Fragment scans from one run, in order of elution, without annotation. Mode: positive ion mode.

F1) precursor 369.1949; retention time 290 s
moz = [337.167,338.172,339.178,369.195];
ab = [0.023,0.006,0.006,1.000];

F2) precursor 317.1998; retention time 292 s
moz = [93.037,105.039,107.055,119.056,131.058,133.074,135.053,143.060,145.076,147.055,147.091,149.070,157.077,159.093,161.072,171.094,175.089,177.069];
ab = [0.578,0.883,0.689,1.000,0.856,0.851,0.659,0.657,0.885,0.633,0.597,0.529,0.650,0.667,0.718,0.731,0.655,0.528];

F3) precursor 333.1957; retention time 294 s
moz = [105.039,107.055,119.056,131.058,133.073,135.054,143.059,145.075,147.054,147.091,149.071,157.078,159.093,161.072,165.068,171.094,175.090,187.092];
ab = [0.644,0.793,0.939,0.532,0.831,0.810,0.548,0.825,0.716,0.525,1.000,0.539,0.678,0.881,0.798,0.582,0.532,0.458];

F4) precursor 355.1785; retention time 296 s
moz = [105.040,107.055,121.074,131.056,133.073,145.074,147.094,155.061,159.092,171.095,177.068,183.095,191.085,193.034,215.088,353.158,353.198,355.179];
ab = [0.114,0.067,0.097,0.066,0.085,0.112,0.067,0.062,0.064,0.082,0.063,0.073,0.064,0.060,0.066,0.116,0.179,1.000];

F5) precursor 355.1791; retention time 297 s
moz = [95.053,105.036,107.053,121.072,145.074,149.071,155.064,157.077,161.072,163.048,167.063,175.091,177.000,215.088,223.128,353.159,353.203,355.178];
ab = [0.021,0.018,0.019,0.017,0.026,0.018,0.016,0.019,0.016,0.015,0.016,0.015,0.017,0.015,0.016,0.021,0.019,1.000];

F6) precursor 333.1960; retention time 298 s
moz = [105.039,107.055,119.057,121.036,131.058,133.074,135.054,145.075,147.056,147.092,149.071,157.077,159.092,161.072,165.068,173.073,175.089,187.091];
ab = [0.647,1.000,0.902,0.600,0.600,0.868,0.739,0.870,0.769,0.810,0.860,0.712,0.946,0.921,0.777,0.638,0.581,0.662];

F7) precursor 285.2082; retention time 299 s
moz = [81.035,93.037,95.017,95.053,105.039,107.055,119.056,121.072,131.058,133.074,143.059,145.075,147.092,157.078,159.093,171.094,173.110,285.209];
ab = [0.461,0.617,0.554,0.554,1.000,0.779,0.924,0.647,0.757,0.776,0.554,0.795,0.461,0.673,0.822,0.444,0.462,0.956];

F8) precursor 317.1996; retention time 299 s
moz = [93.037,105.039,107.055,119.056,131.058,133.074,135.054,143.059,145.076,147.055,147.091,149.071,157.077,159.093,161.072,163.052,175.089,177.068];
ab = [0.604,0.962,0.909,0.912,0.588,0.951,0.758,0.693,1.000,0.623,0.633,0.558,0.796,0.771,0.814,0.573,0.571,0.580];

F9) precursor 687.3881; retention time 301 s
moz = [339.182,340.186,341.198,343.216,355.179,356.182,357.192,369.195,370.197,371.211];
ab = [0.248,0.061,0.071,0.050,1.000,0.226,0.096,0.251,0.061,0.077];

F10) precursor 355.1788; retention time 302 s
moz = [98.943,105.038,107.056,119.056,121.077,131.057,133.073,135.053,143.060,147.091,157.078,159.091,169.076,177.072,183.099,353.165,353.197,355.179];
ab = [0.024,0.023,0.028,0.033,0.017,0.027,0.033,0.017,0.033,0.019,0.020,0.022,0.019,0.020,0.024,0.020,0.022,1.000];

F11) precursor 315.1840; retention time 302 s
moz = [105.038,107.055,119.056,131.058,133.074,135.054,145.076,147.091,157.077,159.093,161.072,163.052,171.095,173.074,177.069,183.094,197.113,211.130];
ab = [0.729,0.594,0.877,0.542,0.815,0.641,0.860,0.560,0.667,0.637,0.559,1.000,0.737,0.558,0.674,0.488,0.521,0.497];

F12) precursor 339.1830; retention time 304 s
moz = [95.017,105.039,121.073,123.054,131.059,133.074,143.058,145.077,149.070,157.076,161.072,173.113,187.128,197.118,297.170,321.166,337.165,339.183];
ab = [0.090,0.086,0.098,0.064,0.103,0.085,0.086,0.084,0.117,0.088,0.079,0.070,0.075,0.071,0.074,0.064,0.547,1.000];

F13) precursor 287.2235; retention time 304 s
moz = [93.037,105.039,107.055,119.057,121.072,123.088,131.058,133.074,135.089,143.060,145.075,147.091,157.078,159.093,161.109,171.094,173.110,187.126];
ab = [0.774,0.963,1.000,0.696,0.615,0.824,0.635,0.634,0.530,0.494,0.867,0.648,0.600,0.844,0.542,0.624,0.515,0.435];

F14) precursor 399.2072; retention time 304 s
moz = [109.033,119.057,121.073,143.058,145.075,149.069,157.078,161.071,199.128,241.143,337.165,339.182,340.186,341.160,341.199,342.201,397.194,399.206];
ab = [0.027,0.041,0.031,0.027,0.041,0.028,0.036,0.038,0.065,0.030,0.052,0.299,0.067,0.035,0.183,0.045,0.065,1.000];

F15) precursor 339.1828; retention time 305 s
moz = [91.023,105.038,107.055,109.069,119.056,131.058,135.053,143.057,157.078,161.073,169.075,175.087,183.096,201.105,281.181,321.176,337.168,339.182];
ab = [0.035,0.047,0.056,0.045,0.064,0.041,0.037,0.032,0.064,0.053,0.041,0.068,0.034,0.034,0.035,0.047,0.576,1.000];

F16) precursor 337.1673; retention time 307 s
moz = [79.020,95.051,105.038,107.056,109.034,109.068,119.056,123.088,131.056,133.074,135.090,143.060,147.055,147.090,149.071,157.079,159.094,337.167];
ab = [0.035,0.034,0.056,0.045,0.045,0.048,0.056,0.038,0.035,0.045,0.038,0.036,0.035,0.040,0.053,0.036,0.040,1.000];

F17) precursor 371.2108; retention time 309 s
moz = [93.039,105.040,107.054,119.056,121.071,147.056,159.057,159.092,161.073,163.050,171.095,177.070,183.095,213.110,269.174,315.183,369.193,371.210];
ab = [0.062,0.052,0.058,0.054,0.049,0.047,0.041,0.039,0.035,0.095,0.059,0.084,0.037,0.033,0.033,0.039,0.554,1.000];

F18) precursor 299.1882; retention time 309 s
moz = [105.038,107.055,109.034,119.056,131.058,133.074,135.054,143.060,145.075,147.091,149.072,157.077,159.092,161.072,171.094,173.108,175.088,183.095];
ab = [0.715,0.651,0.879,0.776,0.788,0.685,0.489,0.663,0.929,0.522,0.575,1.000,0.841,0.633,0.640,0.517,0.943,0.717];

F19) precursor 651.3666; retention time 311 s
moz = [337.167,338.171,339.183,340.187,341.199];
ab = [1.000,0.216,0.604,0.085,0.183];

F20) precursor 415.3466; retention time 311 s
moz = [70.028,113.041,115.057,116.041,133.070,141.039,158.058,361.312,379.324,380.310,397.335,398.321,415.349];
ab = [0.191,0.049,1.000,0.438,0.069,0.060,0.059,0.063,0.088,0.092,0.046,0.075,0.048];

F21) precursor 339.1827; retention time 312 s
moz = [81.036,93.035,105.039,107.057,121.071,123.052,133.073,135.090,149.071,157.078,159.058,159.093,173.116,197.113,211.128,323.184,337.168,339.182];
ab = [0.058,0.090,0.052,0.066,0.181,0.058,0.050,0.060,0.054,0.056,0.072,0.123,0.090,0.091,0.059,0.052,1.000,0.912];

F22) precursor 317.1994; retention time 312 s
moz = [105.039,107.055,109.034,119.056,131.059,133.075,135.054,143.060,145.076,147.055,147.092,149.071,157.077,159.093,161.072,163.052,171.095,177.069];
ab = [0.797,0.699,0.610,1.000,0.716,0.941,0.837,0.784,0.951,0.606,0.731,0.824,0.915,0.969,0.623,0.873,0.600,0.629];

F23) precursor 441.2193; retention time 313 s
moz = [123.052,125.032,165.068,166.071,175.052,247.078,248.082,381.196,382.201,441.219];
ab = [0.056,0.140,0.258,0.034,0.028,0.174,0.030,0.580,0.118,1.000];

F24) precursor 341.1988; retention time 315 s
moz = [105.038,107.055,119.057,121.074,129.041,131.058,133.075,145.077,149.072,159.090,161.110,171.093,175.088,185.113,227.162,311.185,339.183,341.199];
ab = [0.025,0.020,0.025,0.016,0.018,0.021,0.050,0.026,0.019,0.028,0.016,0.028,0.023,0.021,0.016,0.018,0.375,1.000];

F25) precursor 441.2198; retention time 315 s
moz = [119.057,121.073,123.053,125.031,145.076,149.072,159.093,165.067,247.078,248.081,381.196,382.199,383.211,441.219];
ab = [0.027,0.030,0.026,0.111,0.033,0.031,0.038,0.261,0.175,0.038,0.651,0.146,0.051,1.000];

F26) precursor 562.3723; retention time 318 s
moz = [104.076,105.079,132.075,178.086,562.373];
ab = [0.634,0.033,0.222,0.072,1.000];

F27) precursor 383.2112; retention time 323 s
moz = [81.035,107.055,121.073,133.036,133.073,135.088,145.075,147.093,157.076,159.092,189.106,321.174,323.187,325.203,339.182,341.198,381.195,383.211];
ab = [0.055,0.054,0.071,0.045,0.057,0.033,0.072,0.047,0.061,0.064,0.034,0.046,0.088,0.068,0.085,0.033,0.122,1.000];

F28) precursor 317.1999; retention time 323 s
moz = [93.037,105.039,107.055,119.057,131.058,133.074,135.054,143.059,145.075,147.091,149.071,157.077,159.093,161.073,169.079,171.094,173.109,183.096];
ab = [0.462,0.720,0.926,0.851,0.903,1.000,0.613,0.693,0.935,0.585,0.562,0.709,0.813,0.649,0.458,0.797,0.577,0.566];

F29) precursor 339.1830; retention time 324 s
moz = [81.035,105.039,109.036,109.072,119.057,131.058,133.073,145.076,149.070,157.075,175.089,175.123,187.125,197.111,201.112,311.155,337.167,339.184];
ab = [0.048,0.116,0.074,0.050,0.066,0.082,0.077,0.107,0.065,0.054,0.092,0.055,0.077,0.049,0.066,0.051,0.201,1.000];

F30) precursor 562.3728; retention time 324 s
moz = [104.076,105.079,132.075,562.372];
ab = [0.558,0.030,0.189,1.000];

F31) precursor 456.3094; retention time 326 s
moz = [81.035,95.053,109.071,123.088,137.106,168.046,196.150,208.151,250.201,264.217,276.218,332.284,333.288];
ab = [0.073,0.064,0.052,0.142,0.042,0.330,0.220,0.211,0.055,0.167,0.079,1.000,0.233];

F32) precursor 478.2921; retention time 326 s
moz = [136.046,146.982,150.063,218.133,354.268,355.271,356.275,403.245,404.250,434.235,478.292];
ab = [0.041,0.076,0.053,0.126,0.791,0.171,0.042,0.233,0.145,0.034,1.000];

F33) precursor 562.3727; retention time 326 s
moz = [104.076,105.079,132.074,434.237,562.371];
ab = [0.627,0.035,0.175,0.044,1.000];

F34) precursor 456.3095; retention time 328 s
moz = [81.036,95.052,109.070,121.073,123.088,137.106,168.046,196.149,208.151,209.153,250.202,264.218,276.221,332.284,333.287,454.288];
ab = [0.043,0.078,0.046,0.042,0.161,0.050,0.312,0.230,0.182,0.045,0.041,0.104,0.074,1.000,0.198,0.057];

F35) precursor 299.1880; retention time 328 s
moz = [105.038,107.055,119.056,131.058,133.074,143.059,145.075,147.091,155.061,157.077,159.093,161.073,169.079,171.094,173.110,175.089,197.112,253.179];
ab = [0.862,0.569,1.000,0.590,0.708,0.565,0.838,0.573,0.464,0.674,0.610,0.564,0.494,0.480,0.524,0.503,0.586,0.557];

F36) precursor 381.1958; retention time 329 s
moz = [93.037,105.038,107.055,119.054,121.073,131.058,133.074,135.092,145.075,157.078,161.073,171.092,321.171,322.174,323.183,339.182,340.185,381.196];
ab = [0.011,0.010,0.013,0.010,0.009,0.012,0.017,0.012,0.016,0.012,0.010,0.012,0.195,0.041,0.016,0.072,0.018,1.000];

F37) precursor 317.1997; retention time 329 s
moz = [93.037,105.039,107.055,119.057,121.072,131.059,133.074,135.053,143.060,145.076,147.091,149.071,157.076,159.093,161.072,163.052,171.095,173.110];
ab = [0.716,0.873,1.000,0.864,0.594,0.722,0.982,0.799,0.676,0.810,0.606,0.583,0.795,0.745,0.787,0.557,0.694,0.567];

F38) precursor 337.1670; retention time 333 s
moz = [81.035,95.053,105.038,107.055,119.057,121.072,133.074,135.089,145.077,149.070,159.092,171.072,175.088,180.075,189.082,197.111,211.127,337.167];
ab = [0.033,0.030,0.047,0.044,0.052,0.031,0.048,0.036,0.045,0.036,0.035,0.037,0.035,0.029,0.050,0.029,0.030,1.000];

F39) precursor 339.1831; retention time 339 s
moz = [105.037,107.055,119.057,121.072,133.074,135.052,135.090,157.077,161.109,165.046,171.093,180.075,189.083,240.251,262.238,282.264,337.166,339.183];
ab = [0.015,0.016,0.026,0.022,0.014,0.013,0.019,0.025,0.014,0.014,0.015,0.014,0.020,0.044,0.018,0.028,0.041,1.000];

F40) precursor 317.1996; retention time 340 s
moz = [105.039,107.055,119.056,131.058,133.074,135.053,143.060,145.076,147.055,147.092,149.071,157.077,159.093,161.072,163.088,171.094,173.110,175.089];
ab = [0.969,0.845,0.956,0.800,1.000,0.736,0.870,0.932,0.599,0.599,0.486,0.693,0.854,0.896,0.626,0.764,0.510,0.576];

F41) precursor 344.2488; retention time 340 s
moz = [105.039,107.055,119.056,121.073,131.058,133.073,145.075,147.092,149.072,157.077,159.093,161.108,169.078,171.094,185.111,285.207,302.236,344.249];
ab = [0.819,0.572,0.596,0.645,0.623,0.629,1.000,0.697,0.520,0.562,0.675,0.636,0.685,0.632,0.625,0.905,0.649,0.537];

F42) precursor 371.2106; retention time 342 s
moz = [91.021,119.058,123.091,133.075,145.077,147.017,161.033,162.045,163.052,171.097,173.110,203.084,245.098,299.148,314.178,325.129,369.194,371.211];
ab = [0.015,0.024,0.024,0.021,0.021,0.054,0.026,0.016,0.017,0.014,0.014,0.014,0.021,0.065,0.023,0.015,0.148,1.000];

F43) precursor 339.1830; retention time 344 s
moz = [81.036,95.053,107.053,133.066,135.091,143.060,147.091,149.070,151.085,157.075,159.094,169.079,175.091,199.090,225.146,281.181,337.164,339.182];
ab = [0.074,0.101,0.073,0.068,0.091,0.070,0.111,0.070,0.072,0.083,0.060,0.061,0.086,0.087,0.063,0.078,0.099,1.000];

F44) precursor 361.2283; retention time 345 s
moz = [105.038,107.055,119.057,131.058,133.074,143.059,145.075,147.091,155.061,157.077,159.093,169.079,171.093,173.110,183.096,197.113,225.146,359.246];
ab = [0.813,0.468,0.853,0.569,0.782,0.568,0.905,0.512,0.548,0.858,1.000,0.571,0.562,0.625,0.717,0.730,0.602,0.531];

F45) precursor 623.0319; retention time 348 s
moz = [98.953,154.985,172.999,234.960,252.971,331.944,351.952,393.962,413.970,415.966,455.981,475.991,477.984,478.977,540.004,541.008,558.016,623.031];
ab = [0.043,0.172,0.055,0.100,0.135,0.087,0.065,0.160,0.113,0.105,0.163,0.175,0.286,0.042,0.784,0.103,0.273,1.000];

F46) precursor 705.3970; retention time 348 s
moz = [339.184,343.179,345.193,355.179,356.183,357.195,371.174,372.180,373.189,387.169,388.175,389.186,390.191,391.169,391.196,702.369,703.385,705.398];
ab = [0.183,0.170,0.118,0.481,0.153,0.366,0.603,0.151,0.384,0.720,0.218,0.752,0.204,0.161,0.159,0.137,1.000,0.599];

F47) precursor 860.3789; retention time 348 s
moz = [162.030,164.047,176.050,297.173,312.192,313.205,325.106,329.202,330.209,331.213,353.104,369.100,381.100,382.103,383.108,530.153,842.367,860.379];
ab = [0.110,0.324,0.096,0.086,0.050,0.138,0.107,0.184,0.177,0.054,0.143,0.063,1.000,0.330,0.059,0.056,0.106,0.050];

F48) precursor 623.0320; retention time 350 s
moz = [154.986,234.960,252.973,289.929,331.942,351.951,393.965,413.971,415.967,455.983,457.978,475.990,477.986,478.979,540.005,541.008,558.015,623.032];
ab = [0.079,0.050,0.076,0.056,0.069,0.064,0.145,0.115,0.106,0.142,0.052,0.161,0.253,0.042,0.727,0.080,0.229,1.000];

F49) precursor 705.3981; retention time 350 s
moz = [327.182,339.182,343.178,345.195,355.180,356.186,357.194,371.175,372.179,373.190,387.169,388.175,389.186,390.192,391.201,403.204,703.385,705.399];
ab = [0.152,0.154,0.268,0.160,0.527,0.166,0.274,0.667,0.168,0.346,0.970,0.259,1.000,0.188,0.238,0.159,0.937,0.885];

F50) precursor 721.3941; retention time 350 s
moz = [339.184,343.176,355.179,356.184,357.156,357.193,371.175,372.182,373.190,387.168,389.184,403.166,403.202,404.205,405.182,407.196,719.380,721.395];
ab = [0.239,0.402,0.611,0.233,0.216,0.237,1.000,0.228,0.519,0.482,0.462,0.462,0.532,0.207,0.728,0.210,0.622,0.556];

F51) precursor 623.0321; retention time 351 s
moz = [154.985,289.930,325.204,331.943,351.955,393.963,413.973,415.967,455.983,457.978,475.989,477.985,540.004,541.006,558.014,623.031];
ab = [0.049,0.048,0.040,0.063,0.066,0.160,0.087,0.120,0.139,0.065,0.161,0.273,0.839,0.093,0.263,1.000];

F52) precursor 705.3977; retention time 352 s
moz = [327.185,339.181,343.180,345.195,355.179,356.182,357.193,371.175,372.178,373.189,387.171,388.179,389.185,390.187,391.201,405.180,703.381,705.397];
ab = [0.157,0.185,0.240,0.173,0.662,0.224,0.253,0.662,0.206,0.432,0.609,0.153,0.994,0.246,0.212,0.147,1.000,0.977];

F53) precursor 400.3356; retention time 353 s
moz = [84.994,85.999,144.076,239.221,339.183,341.260,342.264,400.336];
ab = [1.000,0.043,0.159,0.060,0.043,0.174,0.050,0.737];

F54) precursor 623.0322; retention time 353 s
moz = [252.973,289.931,331.945,351.952,373.959,393.964,413.973,415.967,455.984,457.979,475.990,477.985,478.985,540.004,541.004,558.014,623.032];
ab = [0.037,0.059,0.096,0.061,0.038,0.153,0.091,0.121,0.125,0.039,0.149,0.306,0.041,0.786,0.091,0.257,1.000];

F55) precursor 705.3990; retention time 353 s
moz = [339.184,343.179,355.179,356.183,357.195,369.195,371.174,372.180,373.189,387.169,388.176,389.186,390.188,391.170,391.198,702.376,703.384,705.399];
ab = [0.199,0.256,0.492,0.190,0.287,0.129,0.652,0.176,0.449,0.652,0.184,1.000,0.258,0.128,0.164,0.151,0.802,0.817];

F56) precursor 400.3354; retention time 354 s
moz = [84.994,85.998,144.075,239.222,341.259,400.336];
ab = [1.000,0.075,0.104,0.077,0.204,0.640];

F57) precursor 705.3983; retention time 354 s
moz = [327.182,339.183,343.180,345.195,355.179,356.183,357.193,359.208,371.175,373.189,387.171,388.176,389.186,390.190,391.197,702.370,703.380,705.401];
ab = [0.128,0.137,0.187,0.181,0.418,0.129,0.156,0.108,0.601,0.343,0.371,0.164,1.000,0.182,0.158,0.112,0.514,0.565];

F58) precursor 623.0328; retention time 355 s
moz = [289.927,331.943,333.939,351.950,393.963,395.958,413.969,415.964,455.981,457.976,475.990,477.986,540.003,541.006,558.014,623.032];
ab = [0.039,0.074,0.034,0.077,0.146,0.036,0.075,0.097,0.131,0.039,0.190,0.274,0.761,0.078,0.233,1.000];

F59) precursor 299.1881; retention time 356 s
moz = [93.037,105.040,107.055,119.057,131.058,133.074,143.059,145.075,147.055,147.091,149.071,157.077,159.093,161.073,173.109,175.091,189.105,199.128];
ab = [0.343,0.522,0.677,0.423,0.505,0.371,0.483,0.670,0.419,0.340,0.457,0.362,0.469,0.420,0.321,1.000,0.360,0.365];

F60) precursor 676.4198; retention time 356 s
moz = [315.186,339.180,341.198,355.181,357.199,359.174,359.214,360.206,361.153,361.207,673.402,674.409];
ab = [0.051,0.047,0.049,0.077,0.053,0.084,0.046,1.000,0.041,0.215,0.170,0.095];

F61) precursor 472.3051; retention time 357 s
moz = [81.036,83.050,109.070,133.074,135.093,145.074,147.089,161.106,163.127,166.030,184.043,185.045,186.038,191.159,271.227,289.238,470.317,472.303];
ab = [0.056,0.041,0.112,0.062,0.041,0.049,0.052,0.063,0.049,0.066,1.000,0.099,0.069,0.054,0.047,0.112,0.045,0.062];

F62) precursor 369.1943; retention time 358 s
moz = [105.038,107.055,109.069,119.056,121.072,127.048,133.074,135.090,143.057,151.085,159.094,161.074,161.107,171.093,175.090,176.130,327.215,369.195];
ab = [0.084,0.073,0.050,0.062,0.132,0.049,0.108,0.068,0.050,0.052,0.114,0.050,0.049,0.097,0.082,0.053,0.125,1.000];

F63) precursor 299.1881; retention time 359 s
moz = [93.037,105.039,107.054,119.056,121.073,131.059,133.074,143.060,145.075,147.055,147.090,157.077,159.093,161.072,173.110,175.089,183.096,189.106];
ab = [0.452,0.663,0.579,0.846,0.588,0.539,0.544,0.585,0.896,0.458,0.395,0.483,0.555,0.553,0.474,1.000,0.476,0.482];

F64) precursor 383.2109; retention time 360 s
moz = [93.037,105.040,107.055,119.057,131.059,133.074,135.053,135.091,145.075,147.091,157.074,161.073,323.187,324.188,325.205,341.196,381.196,383.212];
ab = [0.136,0.118,0.311,0.190,0.129,0.187,0.120,0.135,0.206,0.154,0.164,0.140,1.000,0.197,0.123,0.161,0.226,0.939];

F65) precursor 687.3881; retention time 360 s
moz = [323.188,325.203,327.218,338.173,339.182,341.198,353.163,355.181,357.195,369.160,369.195,370.164,371.176,373.191,375.171,383.211,685.372,687.388];
ab = [0.163,0.349,0.255,0.388,0.423,0.162,0.297,0.549,0.191,0.205,0.307,0.161,0.630,0.625,0.223,0.426,0.538,1.000];

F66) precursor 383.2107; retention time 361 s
moz = [81.035,93.036,107.053,119.057,121.074,131.056,133.075,135.054,135.089,145.075,157.077,165.067,323.186,325.194,340.185,341.195,381.194,383.212];
ab = [0.165,0.141,0.221,0.175,0.201,0.178,0.262,0.138,0.236,0.261,0.181,0.172,0.752,0.158,0.206,0.172,0.300,1.000];

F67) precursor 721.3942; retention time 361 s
moz = [233.097,343.178,355.178,356.182,357.158,357.194,359.173,369.157,371.175,372.179,373.192,387.170,389.186,403.165,405.181,406.184,719.381,721.400];
ab = [0.236,0.248,0.894,0.408,0.274,0.363,0.234,0.326,1.000,0.224,0.408,0.521,0.421,0.387,0.822,0.254,0.912,0.736];

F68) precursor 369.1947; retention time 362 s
moz = [93.036,105.038,129.043,131.060,133.074,135.089,143.060,145.075,149.108,159.092,171.097,180.079,183.095,213.142,283.249,326.331,353.199,369.195];
ab = [0.069,0.104,0.065,0.077,0.081,0.105,0.067,0.063,0.062,0.094,0.073,0.061,0.080,0.063,0.118,0.066,0.062,1.000];

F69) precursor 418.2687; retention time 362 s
moz = [136.046,150.064,198.036,218.134,219.140,286.200,354.268,355.272,403.245,418.269];
ab = [0.027,0.067,0.022,0.215,0.050,0.036,0.474,0.110,0.032,1.000];

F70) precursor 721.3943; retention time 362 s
moz = [343.178,355.181,357.156,357.192,371.173,371.209,372.178,373.188,387.170,389.186,403.169,405.182,406.185,418.267,419.273,718.400,719.386,721.395];
ab = [0.235,0.833,0.214,0.211,0.861,0.275,0.307,0.334,0.409,0.413,0.330,0.813,0.201,0.825,0.184,0.312,1.000,0.771];

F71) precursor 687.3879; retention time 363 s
moz = [337.169,338.173,339.182,341.196,353.162,355.181,357.196,369.161,369.195,369.230,371.174,371.211,372.180,373.191,374.194,418.272,685.374,687.389];
ab = [0.170,0.232,0.289,0.129,0.208,0.508,0.219,0.218,0.352,0.259,0.478,0.308,0.140,0.700,0.176,0.140,0.397,1.000];

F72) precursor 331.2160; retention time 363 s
moz = [93.037,105.039,107.054,119.057,131.058,133.074,135.052,143.059,145.076,147.092,157.076,159.093,161.073,173.110,175.090,183.094,185.110,197.112];
ab = [0.732,0.655,0.798,0.959,0.957,0.980,0.640,0.933,0.902,0.689,0.898,1.000,0.652,0.545,0.791,0.564,0.557,0.540];

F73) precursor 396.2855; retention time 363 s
moz = [81.035,95.053,107.055,108.017,109.071,121.073,123.088,135.089,196.150,208.151,250.202,264.219,276.218,332.285,333.287];
ab = [0.069,0.085,0.043,0.394,0.087,0.068,0.180,0.042,0.153,0.210,0.066,0.145,0.083,1.000,0.202];

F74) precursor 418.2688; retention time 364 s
moz = [136.047,150.063,212.053,218.134,219.140,286.201,354.267,355.271,403.245,418.268];
ab = [0.030,0.061,0.021,0.268,0.047,0.034,0.472,0.112,0.050,1.000];

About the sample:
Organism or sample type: Sarcophyton glaucum
Mass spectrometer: maXis
Genotype: clade D
Method: C18 reverse phase, ESI positive, maXis
Extract: dichloromethane-methanol (1:1)
Latitude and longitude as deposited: 7.54 N, 134.47 E
Material: soft coral tissue, dried
Project: Sarcophyton coral samples from Palau
Tags: coral
